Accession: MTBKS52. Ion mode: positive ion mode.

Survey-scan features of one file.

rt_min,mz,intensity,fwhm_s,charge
18.76,156.971,1.1e1,2,-
18.76,115.945,4.1e0,4,-
18.76,159.972,2.8e1,5,-
18.76,184.984,1.3e1,5,-
18.77,142.964,3.3e1,5,-
18.77,126.958,5.2e0,5,-
18.77,265.872,4.6e0,3,-
18.79,101.967,6.1e0,8,-
18.81,241.886,2.2e1,6,-
18.81,135.947,3.1e1,9,-
18.81,114.964,1.4e1,6,-
18.82,117.936,3.1e1,5,-
18.82,102.017,5.1e0,3,-
18.84,159.969,3.1e1,4,-
18.87,179.069,4.1e0,4,-
18.87,159.964,1.8e1,6,-
18.87,304.893,9.1e0,4,-
18.87,131.934,5.8e0,5,-
18.88,101.964,4.1e0,4,-
18.89,117.940,3.4e1,6,-
18.90,145.931,3.7e1,18,-
18.92,130.970,3.8e1,7,1
18.92,125.965,4.1e0,4,-
18.93,304.909,4.9e0,6,-
18.94,217.859,6.1e0,6,-
18.94,252.860,2.0e0,5,-
18.98,512.824,6.1e0,5,-
18.98,153.960,5.1e0,4,-
18.98,159.969,1.8e1,4,-
18.98,187.962,3.0e0,4,-
19.00,262.858,1.3e1,5,-
19.02,163.944,2.4e1,7,-
19.02,107.953,2.3e1,10,-
19.03,408.798,1.7e1,10,-
19.03,158.000,2.0e0,5,-
19.04,139.967,2.2e1,5,-
19.06,135.947,3.8e1,25,-
19.06,258.890,1.8e1,4,-
19.07,139.026,5.1e0,5,-
19.08,146.940,2.8e1,19,-
19.09,114.970,2.1e1,5,-
19.09,112.967,6.1e0,5,-
19.09,111.976,6.1e0,3,-
19.09,102.012,5.1e0,6,-
19.11,163.944,2.3e1,3,-
19.12,235.874,1.0e1,3,-
19.12,184.981,8.1e0,4,-
19.12,157.970,4.1e0,5,-
19.14,142.964,2.0e1,12,-
19.14,126.946,5.1e0,3,-
19.15,263.863,1.3e1,5,-
19.15,157.970,4.1e0,5,-
19.15,566.677,2.0e0,5,-
19.16,117.937,2.9e1,2,-
19.16,140.965,8.1e0,7,-
19.16,111.969,5.1e0,3,-
19.17,165.063,2.0e0,6,-
19.20,246.868,1.3e1,6,-
19.20,245.854,3.6e0,3,-
19.20,191.946,2.0e0,4,-
19.21,143.961,3.8e1,14,-
19.21,158.005,9.1e0,3,-
19.21,114.076,3.0e0,2,-
19.22,262.864,1.3e1,4,-
19.22,241.892,1.0e1,4,-
19.22,408.778,8.1e0,6,-
19.22,139.018,6.1e0,2,-
19.22,116.955,5.1e0,4,-
19.22,129.945,4.1e0,3,-
19.22,171.149,3.0e0,6,-
19.23,140.999,6.1e0,5,-
19.23,287.909,5.1e0,2,-
19.24,107.954,2.2e1,10,-
19.24,136.953,4.1e0,6,-
19.25,139.968,2.0e1,7,-
19.26,241.884,1.9e1,5,-
19.26,139.962,1.8e1,5,-
19.27,130.969,3.9e1,14,-
19.27,106.994,6.1e0,2,-
19.27,112.959,5.1e0,7,-
19.28,406.792,5.1e0,6,-
19.29,416.767,3.0e0,6,-
19.30,163.947,2.0e1,8,-
19.31,101.965,7.2e0,7,-
19.31,235.870,7.1e0,3,-
19.31,114.079,3.0e0,5,-
19.31,146.941,2.1e1,8,-
19.32,118.944,3.6e1,8,1
19.32,297.078,5.1e0,5,-
19.35,114.974,1.2e1,7,-
19.35,102.019,5.1e0,4,-
19.36,195.914,1.1e1,6,-
19.36,117.939,3.4e1,11,-
19.36,186.961,3.1e1,4,-
19.36,140.957,6.1e0,5,-
19.38,102.095,4.1e0,4,-
19.39,107.954,1.7e1,8,-
19.39,126.958,7.1e0,4,-
19.39,144.963,5.1e0,5,-
19.42,147.960,4.1e0,6,-
19.43,171.993,2.0e0,3,-
